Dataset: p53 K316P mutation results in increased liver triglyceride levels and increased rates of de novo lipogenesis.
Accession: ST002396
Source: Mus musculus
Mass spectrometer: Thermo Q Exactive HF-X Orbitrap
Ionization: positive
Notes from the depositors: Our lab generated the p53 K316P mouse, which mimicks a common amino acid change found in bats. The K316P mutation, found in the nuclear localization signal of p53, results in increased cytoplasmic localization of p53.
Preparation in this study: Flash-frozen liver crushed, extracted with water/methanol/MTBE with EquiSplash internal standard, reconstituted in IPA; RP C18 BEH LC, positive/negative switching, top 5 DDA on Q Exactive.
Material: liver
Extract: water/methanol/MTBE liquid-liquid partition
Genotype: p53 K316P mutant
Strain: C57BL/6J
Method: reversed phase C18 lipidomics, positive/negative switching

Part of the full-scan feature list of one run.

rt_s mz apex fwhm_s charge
455 826.5391 1.7e6 10 1
455 728.6270 4.7e5 13 1
455 842.5894 4.4e5 27 1
456 810.5279 5.2e5 10 1
456 756.5196 4.9e5 9 1
456 498.2889 4.5e5 10 -
458 480.2783 1.6e6 11 1
458 726.6119 1.1e6 14 1
458 462.2675 9.1e5 10 1
458 776.2328 5.8e5 10 1
458 788.5482 4.6e5 10 -
459 385.2739 7.6e6 10 1
459 337.2738 7.2e6 8 1
459 841.4995 6.4e6 10 1
459 836.5444 3.5e6 8 1
459 819.5176 3.3e6 10 1
459 863.4815 3.0e6 10 1
459 857.4712 8.1e5 10 1
459 647.5045 6.7e5 11 1
459 503.3714 5.7e5 9 -
459 801.5067 5.2e5 10 -
459 724.5965 5.1e5 13 1
459 879.4554 4.8e5 8 1
459 421.3792 4.1e5 20 -
460 740.6277 1.7e6 13 1
460 738.6119 8.8e5 16 1
460 770.6398 7.1e5 30 1
460 819.7666 5.2e5 13 1
460 770.5325 5.0e5 13 1
462 929.4470 6.9e6 10 1
462 1016.5520 1.1e6 10 1
462 1030.5678 7.8e5 9 1
462 987.5007 7.7e5 9 1
462 326.3419 6.8e5 10 -
462 621.4889 4.5e5 11 1
463 754.6432 4.7e6 13 1
463 435.3949 1.5e6 24 1
463 826.5950 8.6e5 11 1
463 714.6508 5.1e5 10 1
463 433.3793 5.1e5 46 -
463 790.7154 5.1e5 13 -
465 752.6280 2.3e6 13 1
465 833.7824 4.2e5 21 1
465 791.7128 4.1e5 17 -
468 874.7853 6.0e6 6 1
468 872.7706 5.1e6 6 1
468 898.7856 2.4e6 6 1
468 900.8006 2.2e6 6 1
468 577.5196 1.9e6 6 -
468 601.5218 1.8e6 6 1
468 896.7702 1.6e6 6 1
468 879.7416 1.5e6 6 1
468 877.7258 1.4e6 6 1
468 870.7548 1.2e6 6 1
468 603.5346 1.2e6 6 1
468 902.8153 1.1e6 6 -
468 922.7847 1.0e6 7 -
468 848.7692 9.7e5 6 1
468 920.7693 9.5e5 9 -
468 780.5173 9.3e5 10 1
468 881.7552 8.2e5 6 -
468 846.7547 7.9e5 9 -
468 850.7832 7.2e5 6 1
468 903.7417 6.1e5 6 1
468 852.6107 6.0e5 11 1
468 905.7562 4.8e5 7 -
468 855.7417 4.1e5 17 -
469 726.5058 7.9e5 8 1
469 781.5574 7.3e5 10 1
469 768.6590 7.2e5 16 1
469 784.4914 7.0e5 10 1
469 366.3734 5.7e5 10 -
469 604.4612 5.5e5 11 -
470 798.5646 2.7e6 10 1
470 593.4748 4.2e5 11 -
472 387.2898 1.4e6 11 1
472 891.5142 9.6e5 10 1
472 886.5601 6.8e5 8 1
472 869.5327 6.5e5 10 1
472 913.4967 5.3e5 8 1
473 361.2738 1.3e6 20 1
473 817.4993 1.2e6 10 1
473 597.4882 8.5e5 11 -
473 812.5432 6.6e5 10 1
473 839.4817 6.3e5 10 1
473 848.5810 5.8e5 17 -
473 363.2898 5.8e5 10 -
473 867.5156 5.6e5 11 -
473 795.5162 5.1e5 10 -
475 852.5543 7.6e6 9 1
475 575.5040 1.9e6 7 -
475 879.7406 1.1e6 6 -
475 776.5773 9.6e5 19 1
475 901.8048 5.7e5 6 -
475 874.5370 5.6e5 9 1
475 881.7554 5.1e5 9 -
476 592.4694 5.3e5 9 -
478 606.4766 1.8e6 10 1
478 594.4497 1.4e6 9 1
478 776.5233 9.0e5 17 1
